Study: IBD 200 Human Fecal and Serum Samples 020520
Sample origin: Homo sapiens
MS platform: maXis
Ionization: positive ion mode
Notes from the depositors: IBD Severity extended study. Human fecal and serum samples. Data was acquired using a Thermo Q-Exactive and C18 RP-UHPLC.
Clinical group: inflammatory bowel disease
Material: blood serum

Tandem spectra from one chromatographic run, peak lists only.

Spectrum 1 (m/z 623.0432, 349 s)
large, above 20% of base peak: 393.9700, 475.9942, 477.9896, 540.0068, 558.0176. small, below 20%: 331.9514, 351.9614, 352.9439, 413.9778, 415.9711, 455.9884, 457.9821, 541.0095.

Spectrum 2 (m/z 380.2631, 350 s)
large, above 20% of base peak: 264.2676. small, below 20%: 79.0554, 82.0651, 91.0580, 93.0686, 95.0839, 107.0848, 262.2558, 265.2737.

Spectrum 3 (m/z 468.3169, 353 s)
large, above 20% of base peak: 104.1066, 184.0725. small, below 20%: 86.0958, 125.0013, 166.0624, 181.0279, 185.0758, 186.0780, 285.2443, 286.2471, 450.2915.

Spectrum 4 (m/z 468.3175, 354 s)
large, above 20% of base peak: 184.0736. small, below 20%: 104.1059, 125.0015, 162.9183, 166.0637, 185.0768, 285.2537, 293.9548, 356.9329, 450.3022.

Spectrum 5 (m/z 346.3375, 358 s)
large, above 20% of base peak: 284.2926. small, below 20%: 70.0638, 88.0767, 97.0518, 102.0917, 115.0098, 150.1122, 282.8554, 285.2957, 328.3222.

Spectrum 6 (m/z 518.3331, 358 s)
large, above 20% of base peak: 104.1072, 184.0726. small, below 20%: 80.9490, 81.0698, 86.0953, 124.9995, 146.9815, 166.0585, 184.0175, 185.0791, 258.1085, 308.8439, 311.2548, 335.2531, 428.8669, 500.3185, 501.3164.

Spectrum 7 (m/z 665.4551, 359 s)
large, above 20% of base peak: 286.9885, 641.2189.

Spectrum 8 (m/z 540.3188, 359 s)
large, above 20% of base peak: 104.1068, 184.0730. small, below 20%: 86.0959, 125.0014, 185.0757, 258.1075, 481.2244, 524.3105.

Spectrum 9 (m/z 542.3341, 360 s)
large, above 20% of base peak: 104.1071, 184.0727. small, below 20%: 86.0957, 105.1090, 125.0000, 166.0646, 185.0752, 258.1123, 524.3118, 525.3205, 542.3264.

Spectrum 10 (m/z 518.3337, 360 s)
large, above 20% of base peak: 184.0735. small, below 20%: 86.0968, 104.1068, 341.1790, 518.3265.

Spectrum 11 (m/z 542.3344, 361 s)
large, above 20% of base peak: 104.1069, 184.0729. small, below 20%: 86.0958, 105.1099, 124.9991, 185.0753, 258.1088, 481.2388, 524.3145.

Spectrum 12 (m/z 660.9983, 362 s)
large, above 20% of base peak: 397.0450, 659.3439, 659.4101.

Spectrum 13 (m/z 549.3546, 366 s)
large, above 20% of base peak: 133.0859, 363.9328, 546.3499.

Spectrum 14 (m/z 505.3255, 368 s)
large, above 20% of base peak: 505.3194. small, below 20%: 89.0598, 440.0002, 503.3193.

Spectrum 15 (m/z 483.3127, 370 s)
large, above 20% of base peak: 104.1067, 184.0727, 483.3068. small, below 20%: 69.0677, 86.0971, 99.0419, 105.1087, 185.0785, 258.1152, 286.9587, 299.2536, 464.3204, 465.3218, 480.7966.

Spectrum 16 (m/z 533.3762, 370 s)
large, above 20% of base peak: 104.1085, 184.0740, 337.2776.

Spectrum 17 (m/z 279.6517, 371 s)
large, above 20% of base peak: 86.0964, 104.1064, 112.9900, 124.9984, 166.0623, 181.0238, 184.0727, 240.0981. small, below 20%: 93.0681, 97.9655, 104.1296, 110.9743, 118.9211, 130.0247, 131.0009, 133.1014, 136.9303, 139.0315, 153.0215, 158.0355, 162.9467, 165.0245, 167.0405, 180.9563, 185.0504, 185.0730, 189.0458, 192.9538, 198.9635, 207.0711, 210.9688, 216.9814, 228.9842, 236.9843, 240.0306, 241.1017.

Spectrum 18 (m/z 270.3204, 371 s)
large, above 20% of base peak: 186.2204. small, below 20%: 102.1296, 104.1059, 114.1284, 118.9158, 132.9273, 184.2070, 187.2247.

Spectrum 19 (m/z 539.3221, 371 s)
large, above 20% of base peak: 146.9816, 184.0733, 337.2751, 483.2483. small, below 20%: 86.0983, 104.1054, 240.1037, 338.2805, 342.2291, 359.2603, 360.2529, 371.1788, 373.1671, 460.5063, 484.2530, 526.2928, 539.3169.

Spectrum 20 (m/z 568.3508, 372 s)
large, above 20% of base peak: 184.0728. small, below 20%: 86.0955, 104.1065, 124.9991, 146.9808, 185.0762, 203.1815, 361.2749, 383.2541, 507.2453, 508.2496, 566.3198.

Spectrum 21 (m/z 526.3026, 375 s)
large, above 20% of base peak: 91.0536, 104.1094, 119.0859, 184.0745, 185.0797, 195.0017, 385.2726, 481.2334, 482.2367, 526.3041. small, below 20%: 78.0488, 93.0680, 95.0825, 98.9832, 105.0694, 107.0847, 117.0682, 120.9649, 131.0838, 135.1132, 145.9930, 147.1163, 176.9917, 185.1374, 186.0756, 216.0615, 227.1791, 262.9218, 297.1668, 361.2722, 383.2470, 386.2728, 401.2680, 464.2342, 497.1981, 507.2910.

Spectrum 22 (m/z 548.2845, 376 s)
large, above 20% of base peak: 104.1064, 184.0729, 185.0775. small, below 20%: 60.0816, 86.0967, 91.0537, 93.0696, 98.9841, 105.1098, 124.9988, 186.0788, 222.0900, 240.0246, 240.0999, 258.1123, 335.1651, 455.1894, 473.2037, 479.1819, 485.2000, 485.2589, 486.2616, 502.3312, 505.2342, 506.2342, 527.3601, 545.3407, 546.3453.

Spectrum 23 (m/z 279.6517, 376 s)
large, above 20% of base peak: 104.1068, 112.9911, 124.9992, 162.9459, 184.0732. small, below 20%: 67.0546, 81.0700, 86.0964, 95.0853, 109.1017, 113.9938, 118.9199, 131.0020, 135.9232, 136.9309, 139.0309, 149.0321, 154.9401, 158.0387, 163.0154, 166.0628, 180.9566, 181.0274, 185.0740, 192.9564, 198.9685, 208.0051, 210.9673, 222.0219, 226.0146, 228.9774, 236.9840, 240.0291, 240.0997, 250.1105, 258.0414.

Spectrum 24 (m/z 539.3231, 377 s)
large, above 20% of base peak: 104.1067, 184.0729, 483.2484. small, below 20%: 86.0967, 105.1104, 146.9816, 337.2744, 371.1763, 473.2001, 484.2533, 502.3296, 503.3349, 509.7755, 510.2756, 526.3273.

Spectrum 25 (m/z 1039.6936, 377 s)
large, above 20% of base peak: 520.3408, 521.3438. small, below 20%: 104.1071, 184.0722, 522.3453, 542.3207, 623.4414.

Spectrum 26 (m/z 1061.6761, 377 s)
large, above 20% of base peak: 104.1064, 520.3406, 542.3225, 543.3279, 544.3401. small, below 20%: 184.0725, 483.2505, 484.2515, 521.3413, 534.3572, 545.3405, 546.3483, 566.3267, 623.4438.

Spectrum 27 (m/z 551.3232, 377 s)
large, above 20% of base peak: 104.1069, 502.3336. small, below 20%: 86.0968, 105.1106, 184.0739, 240.0960, 337.2709, 343.1992, 361.2734, 371.1848, 383.6773, 467.1857, 479.1851, 483.2485, 492.2482, 497.2010, 499.2190, 502.2527, 503.3363, 507.2478, 508.2584, 520.3420, 521.3394, 521.7757, 522.2764, 522.7780, 523.2156, 523.2883, 526.2585, 526.3322, 527.3392, 542.3201, 544.3438.

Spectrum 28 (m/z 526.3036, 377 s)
large, above 20% of base peak: 104.1070, 184.0715, 185.0766, 186.0769, 297.1712, 337.1982, 523.3526. small, below 20%: 95.0872, 105.1086, 124.9981, 131.0862, 187.0813, 188.0846, 229.1469, 339.2730, 385.2609, 445.2604, 481.2284, 505.3345, 522.3412.

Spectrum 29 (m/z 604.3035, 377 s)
large, above 20% of base peak: 104.1070, 502.2626, 600.8804. small, below 20%: 86.0936, 105.1105, 133.0861, 136.9364, 222.0209, 236.9771, 247.9050, 296.0535, 324.0675, 337.2039, 344.1852, 348.1090, 355.2204, 443.1819, 455.6983, 467.1862, 467.6858, 473.1930, 479.1812, 483.2469, 484.2434, 499.2088, 500.2198, 503.2733, 507.2443, 507.7416, 518.7337, 532.7432, 542.3230, 543.3250, 558.2816, 559.2778, 601.3835.

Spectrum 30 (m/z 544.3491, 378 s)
large, above 20% of base peak: 104.1067, 184.0730. small, below 20%: 86.0964, 124.9997, 185.0762, 258.1098, 483.2479, 484.2517, 526.3286.

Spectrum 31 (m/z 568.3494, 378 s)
large, above 20% of base peak: 104.1067, 184.0729, 507.2477. small, below 20%: 86.0969, 105.1088, 124.9994, 146.9826, 185.0773, 258.1078, 508.2505, 509.2570, 550.3268, 566.3232.

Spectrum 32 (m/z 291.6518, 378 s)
large, above 20% of base peak: 104.1067, 112.9906, 124.9987, 162.9458, 184.0728, 192.9559. small, below 20%: 79.0527, 86.0957, 91.0552, 93.0693, 95.0844, 105.0688, 105.1111, 118.9185, 119.0845, 121.0211, 131.0019, 133.1023, 136.9310, 139.0334, 149.0090, 154.9433, 166.0625, 180.9563, 181.0236, 185.0777, 198.9655, 208.0031, 210.9680, 216.9793, 226.0214, 228.9792, 236.9825, 240.0311, 240.0996, 254.9921.

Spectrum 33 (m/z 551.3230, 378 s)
large, above 20% of base peak: 104.1073, 521.7781, 526.3259, 551.3160. small, below 20%: 86.0979, 105.1094, 145.1192, 184.0724, 203.0495, 240.0982, 254.9973, 292.1527, 337.2090, 339.2383, 376.1628, 383.1829, 473.1919, 475.1978, 479.1915, 483.2513, 502.2637, 502.3292, 506.7352, 507.2490, 512.7820, 522.2916, 523.7757, 526.2684, 527.3282, 528.3425, 542.8073, 544.3312.

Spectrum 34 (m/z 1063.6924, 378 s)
large, above 20% of base peak: 104.1073, 520.3398, 544.3401, 545.3432. small, below 20%: 184.0733, 521.3412, 522.3511, 534.3650, 542.3239, 543.3221, 546.3311, 566.3236, 567.3168, 1061.6531.

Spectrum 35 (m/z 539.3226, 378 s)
large, above 20% of base peak: 104.1065, 184.0729, 483.2476. small, below 20%: 86.0962, 258.1086, 484.2491, 502.3316, 526.3328.

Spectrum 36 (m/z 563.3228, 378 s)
large, above 20% of base peak: 104.1066, 507.2474. small, below 20%: 86.0971, 105.1105, 184.0738, 240.1010, 383.2687, 508.2517, 526.3273, 533.7794, 550.3393, 563.3163.

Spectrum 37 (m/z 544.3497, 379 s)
large, above 20% of base peak: 104.1068, 184.0732. small, below 20%: 86.0966, 105.1093, 124.9997, 185.0758, 258.1087, 483.2490, 526.3258.

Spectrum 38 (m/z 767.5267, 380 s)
large, above 20% of base peak: 184.0712, 623.4951, 623.5335.

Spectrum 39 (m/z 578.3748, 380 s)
large, above 20% of base peak: 578.3661. small, below 20%: 217.1116, 510.0135.

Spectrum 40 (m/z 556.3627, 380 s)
large, above 20% of base peak: 89.0624, 267.0924, 473.0428, 532.8300.
